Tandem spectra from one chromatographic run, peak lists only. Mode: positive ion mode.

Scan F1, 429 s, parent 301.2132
strong (>30%): 301.2122
medium (5-30%): 89.9210 123.9843 212.8786 233.0738 235.1354 236.2537 237.2245 240.2258 265.1584 282.2889 299.1887

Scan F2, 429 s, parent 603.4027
strong (>30%): 353.2600 603.4111
medium (5-30%): 142.9392 152.9036 251.1785 273.1788 273.2074 285.1855 317.1723 318.2365 320.2243 323.1873 348.2763 355.2654 356.2928 363.2957 369.2186 369.4289 374.2762 375.1893 399.3166 402.7243 449.2526 470.3337 471.2384 476.5219 485.2158 523.3554 527.2373 587.4185 600.3002 600.3929 600.4660 600.6904 601.3171 601.4467

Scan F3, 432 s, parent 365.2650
strong (>30%): 365.2634
medium (5-30%): 110.0123 192.0866 202.1792 226.9555 227.9550 243.1622 251.0461 283.1323 297.1701 297.7109 297.7846 303.1526 315.2471 326.1675 359.3839 362.1283 362.8066 363.1668
weak (<5%): 193.1362 252.0373

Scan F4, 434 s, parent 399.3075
strong (>30%): 397.1988 399.3079
medium (5-30%): 225.0079 235.9696 283.8832 327.8774 389.7111 392.9080 397.2764 397.3230
weak (<5%): 171.0770 257.1024 294.9547 301.1429 310.3124 324.8930 350.1289 355.8688 372.3501 381.3328 397.0176

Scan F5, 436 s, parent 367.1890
strong (>30%): 365.2661 367.1898
medium (5-30%): 142.8893 147.1138 161.1280 205.2072 248.7430 285.2628 301.2185 362.2683 363.7548 364.4308 364.8261 365.1351 365.1997 365.6629
weak (<5%): 283.1155

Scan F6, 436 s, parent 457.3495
strong (>30%): 457.3513
medium (5-30%): 143.0773 175.1040 233.1984 264.9802 284.2418 311.1857 315.2646 323.2051 332.2050 339.3458 342.1784 349.0158 367.2669 388.2818 415.2741 431.2755 455.2968 455.3520
weak (<5%): 322.8689

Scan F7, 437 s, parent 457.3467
strong (>30%): 457.3526
medium (5-30%): 128.1451 155.0869 223.1396 259.1966 270.1859 283.2126 313.1936 327.7256 340.3326 343.2100 353.2562 374.2107 393.3889 396.9298 415.2327 415.3592 418.7816 452.2315 455.1768 455.3094

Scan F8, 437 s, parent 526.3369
strong (>30%): 128.1000 201.0685 254.1332 265.2621 295.1970 301.2046 313.2077 314.2406 371.2558 389.2706 413.2728 423.2656 425.3236 465.3185 488.4169 493.0861 505.3549 510.4503 523.3461 523.4008 524.3027 524.6144 524.8315 526.3372
medium (5-30%): 203.1708 230.2021 364.2104 387.2274 387.2705 411.2725 462.3394

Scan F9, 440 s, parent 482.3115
strong (>30%): 482.3130
medium (5-30%): 190.9823 207.1509 213.2188 224.1819 229.2192 241.2577 263.0985 276.8618 283.1763 285.2667 295.2318 334.3275 344.2217 367.1808 368.1989 385.2608 390.6942 398.1291 413.9335 415.2992 441.2699 441.4873 443.1407 463.2781 473.8329 479.0678 479.3728
weak (<5%): 236.2939

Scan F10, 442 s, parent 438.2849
strong (>30%): 438.2856
medium (5-30%): 197.9593 285.2460 318.8618 321.7256 329.1974 333.1525 352.2433 371.2368
weak (<5%): 175.1488 221.1078 257.2426 287.2327 299.1943 301.1253 306.8474 308.1317 367.2059 402.3170 422.4349 432.4337 434.5263 435.2858 435.8175

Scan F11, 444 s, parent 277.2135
strong (>30%): 277.2133
medium (5-30%): 80.0875 106.0734 107.0866 135.1205 137.1291 149.0228 151.1563 153.0956 181.1174 231.0998 243.2098 258.8634 261.2128 261.2353 275.0956 275.1187
weak (<5%): 237.1079

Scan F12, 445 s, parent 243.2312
strong (>30%): 243.2319
medium (5-30%): 95.0833 103.0755 106.0837 117.0932 118.0945 123.1171 124.1129 127.1535 131.1076 137.1270 143.1059 149.1299 150.1354 167.1430 174.1599 181.0453 185.1468 205.1731 205.1972 207.2223 216.0674 218.0467 223.1934 223.2796 224.2025 241.1426 241.1646

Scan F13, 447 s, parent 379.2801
strong (>30%): 379.2812
medium (5-30%): 214.2545 214.7880 242.9204 243.2276 265.1847 266.1903 273.0005 291.2678 300.1697 304.6795 323.3808 337.2522 360.1392 376.0306 376.3163 377.2280 377.2666 377.3254

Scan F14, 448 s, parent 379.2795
strong (>30%): 379.2822
medium (5-30%): 181.0588 255.0101 267.1980 289.2470 293.1816 299.1328 317.1621 353.1820 356.2632 358.2721 376.3357 377.2668 377.3354
weak (<5%): 168.0113 198.9549 316.2022 358.2043 376.1041 376.8030

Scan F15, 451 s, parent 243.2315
strong (>30%): 243.2350
medium (5-30%): 97.0596 102.9181 103.0765 123.1195 131.0659 131.1075 132.1070 135.1185 139.1153 145.1155 150.8191 153.1846 169.2157 173.1546 181.1606 187.1728 188.1762 201.1818 222.8696 223.2055 224.1372 241.2391

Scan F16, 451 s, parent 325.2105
strong (>30%): 325.2130
medium (5-30%): 123.1173 135.0768 153.1279 181.1606 234.1358 247.8966 249.1517 273.8267 287.1914 288.1784 299.1638 317.2047 323.2338 323.2630
weak (<5%): 261.7186 288.1548 319.7905 322.1903 323.1306

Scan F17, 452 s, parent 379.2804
strong (>30%): 379.2820
medium (5-30%): 121.1222 136.9032 165.0242 242.9171 263.1207 317.1582 364.1802 376.3115 376.3546 377.3165
weak (<5%): 95.0871 147.9412 170.0683 187.1126 209.1318 210.1606 213.2185 240.1919 273.2569 274.8185 278.3171 293.2444 315.1658 338.1517 351.3512 357.3869 359.1877 362.1207 364.1081 370.4396 374.2917

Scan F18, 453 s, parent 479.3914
strong (>30%): 125.1038 133.0876 147.1169 177.1167 179.1568 185.1521 197.2148 283.1719 283.2708 285.2831 301.1426 301.2773 302.2177 329.2263 329.3031 330.2853 363.9485 374.3379 381.3130 407.1540 410.3046 413.3135 438.1474 441.2430 454.9148 455.3692 466.0446 471.8760 477.3088 477.7698 479.3922

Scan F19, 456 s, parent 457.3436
strong (>30%): 457.3502
medium (5-30%): 90.0193 109.0458 134.1093 187.1100 209.1550 221.1554 259.9152 282.2056 283.8497 292.3115 325.2733 361.3223 361.3488 369.3260 387.0399 387.2005 417.1464 424.7743 437.3649 452.7401 455.3026
weak (<5%): 327.2218 376.3433 453.1806 455.2421 455.8241

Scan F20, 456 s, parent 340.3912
strong (>30%): 340.3923
medium (5-30%): 123.1194 158.9628 225.2229 226.2217 226.2456 239.1937 267.2272 273.1781 292.8903 296.3029 300.1939 301.1981 313.1200 320.3351 338.1080
weak (<5%): 272.0936

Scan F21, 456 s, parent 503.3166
strong (>30%): 501.3713 503.3214
medium (5-30%): 226.9548 259.0239 313.2680 325.2159 367.2912 368.2635 371.2256 415.3192 433.2498 439.2024 481.7022 494.8827 500.8111 501.0338 501.2566 501.3223 501.8048

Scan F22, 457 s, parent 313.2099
strong (>30%): 313.2115
medium (5-30%): 87.9988 129.0932 254.8224 255.2134 290.8229 311.1368
weak (<5%): 309.7656 311.1017

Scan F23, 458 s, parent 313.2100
strong (>30%): 313.2141
medium (5-30%): 146.0374 167.1481 176.9923 206.7841 248.1628 252.2372 267.2238 268.2985 271.2570 278.2474 300.6801

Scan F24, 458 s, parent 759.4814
strong (>30%): 759.4900
medium (5-30%): 286.1915 303.1527 325.2265 367.2938 379.2212 399.2572 413.2570 426.3260 451.3308 455.3141 461.1722 465.3102 503.2412 505.3597 525.9861 541.9120 581.5725 612.8884 641.4567 644.4443 658.7098 671.4130 681.3616 722.9360 723.4391 726.4990 727.5078 728.4853 729.5063 736.0198 750.3655 755.4717 756.4348 757.3679 757.4365

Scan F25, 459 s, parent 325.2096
strong (>30%): 325.2128
weak (<5%): 106.0673 112.0866 154.1392 168.9619 169.1405 181.1202 193.1971 228.1355 228.9960 235.9236 237.2277 242.8924 247.1793 249.2582 250.1294 263.2338 264.2455 267.2798 273.9352 279.2271 281.8813 282.2824 285.2832 295.9466 305.0895 305.8026 307.2661 307.8036 313.1622 323.1394 323.2659

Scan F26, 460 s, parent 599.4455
strong (>30%): 599.4492
medium (5-30%): 141.1011 202.1821 279.2144 291.2100 301.1358 311.3018 313.2118 314.2162 319.1748 325.1990 337.2192 342.2081 344.1955 357.2592 405.0605 433.1792 436.6949 445.2838 446.3006 461.1942 462.1852 485.1416 499.9739 503.9648 508.9500 517.3900 518.3774 529.2930 529.3276 533.3563 553.3696 572.5555 579.3572 582.5953 596.8677

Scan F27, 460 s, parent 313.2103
strong (>30%): 313.2110
medium (5-30%): 110.1063 115.1137 121.0982 151.1540 161.1357 165.0831 180.9837 201.0941 209.2269 219.8077 252.2333 271.2538 296.7792 311.2491
weak (<5%): 154.1293 172.0859

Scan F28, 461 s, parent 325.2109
strong (>30%): 325.2124
medium (5-30%): 175.1463 230.9549 264.3232 265.7391 265.8884 279.2344 280.2364 311.8499 323.1983 323.2591

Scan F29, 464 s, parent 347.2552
strong (>30%): 345.2308 347.2548
medium (5-30%): 233.9134 235.9695 238.9844 272.1002 323.2841 345.1488

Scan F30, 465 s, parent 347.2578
strong (>30%): 345.2365 347.2530
medium (5-30%): 101.8989 272.0773 303.2361 307.2104 317.0238 345.0713

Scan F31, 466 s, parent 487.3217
strong (>30%): 485.3483 487.3251
medium (5-30%): 279.1048 280.1699 315.2650 349.2729 350.3524 351.2321 352.3035 352.8678 355.7975 358.3323 410.1679 419.2181 420.8783 429.7852 467.9891 475.0118 485.3032
weak (<5%): 229.9308 398.2321

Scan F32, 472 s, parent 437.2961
strong (>30%): 437.2974
medium (5-30%): 435.2982
weak (<5%): 167.1994 184.9815 209.0799 258.0827 261.9693 301.2126 301.2426 310.2244 312.2187 325.2191 326.2213 367.2783 369.1938 371.2443 378.2681 427.9546 433.4730 434.2233 434.3040 435.2567 435.3301

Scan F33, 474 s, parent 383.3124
strong (>30%): 383.3131
medium (5-30%): 153.0538 214.2719 232.2026 280.2296 300.1867 315.2228 334.6946 338.3482 339.3427 379.3335 381.2923
weak (<5%): 124.1107 169.1016 170.9468 228.0332 231.0516 262.8334 276.9409 292.0970 313.2114 336.6783 341.2918 368.3854 379.1784 381.1420 381.2197

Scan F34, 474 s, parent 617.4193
strong (>30%): 614.4184 617.4167
medium (5-30%): 204.1508 266.1804 354.3270 360.7094 451.0432 463.2131 479.1760 533.3882 537.3255 541.4023 546.0757 559.4160 561.7911 563.3820 569.4592 570.3334 571.3561 571.4319 596.4008 599.2037 600.4808 613.4402 613.9184 614.3080 614.8854 615.2802 615.4304 615.7000
weak (<5%): 338.3347 585.9724

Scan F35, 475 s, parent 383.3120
strong (>30%): 383.3124
medium (5-30%): 338.3397 381.2982
weak (<5%): 110.0896 153.1697 155.8664 157.1037 168.9180 210.9318 219.0353 239.2399 245.2244 269.3331 282.2925 296.2755 300.7078 305.7226 314.3786 321.3225 322.3044 338.1702 338.2727 339.3406 343.1735 379.4695 381.2200 381.7176

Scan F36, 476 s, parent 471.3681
strong (>30%): 471.3681
medium (5-30%): 171.1812 198.1107 215.1206 225.2528 296.3269 311.2597 339.2251 340.3955 369.3949 402.3493 406.3314 409.3459 429.2489 433.3906 437.3524 453.9012 463.3120 469.3333

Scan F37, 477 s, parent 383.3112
strong (>30%): 383.3101
medium (5-30%): 144.0050 154.9607 186.1747 218.0320 290.3615 301.8305 321.3065 338.3404 339.3344 340.1678 340.3404 341.1597 341.3325 347.3339 348.8043 351.3178 356.1203 358.1928 363.2126 366.9507 367.2901 379.7913 381.2950
weak (<5%): 271.3095

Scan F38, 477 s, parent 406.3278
strong (>30%): 406.3241
medium (5-30%): 111.9855 121.0325 221.1666 266.1773 306.2796 307.1545 314.3150 321.2048 339.2258 339.2984 340.2339 353.2865 358.3134 358.9880 359.3127 360.3211 360.3544 361.3033 363.1860 363.8007 367.3741 386.3315 387.2239 391.2094 402.8365 404.3439
weak (<5%): 350.1735

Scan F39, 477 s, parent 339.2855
strong (>30%): 339.2860
medium (5-30%): 86.9100 123.1172 131.0886 140.9782 167.1739 199.2019 220.9186 227.0966 235.0135 281.2802 316.7580 336.0106 337.1169 337.2017
weak (<5%): 332.9930

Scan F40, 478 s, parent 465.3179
strong (>30%): 465.3174
medium (5-30%): 109.1020 153.0515 153.1253 207.2023 213.1867 215.2024 216.8141 226.9526 239.0768 265.2397 275.1719 316.0393 326.1353 327.2242 328.2270 330.9767 374.9545 376.7526 395.2052 397.9500 400.2721 407.3257 408.3271 416.2363 417.2114 419.2628 427.2307 442.8847 458.0107 462.3143 462.3528 462.3871 462.5240 462.7766 463.1954

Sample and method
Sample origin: Homo sapiens
Instrument: maXis
Preparation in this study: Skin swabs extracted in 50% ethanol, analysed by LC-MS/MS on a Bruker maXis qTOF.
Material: facial skin swab
Time: day 6
Project: 3D molecular analysis of skin surface Time Course -man-Face. MS/MS Data
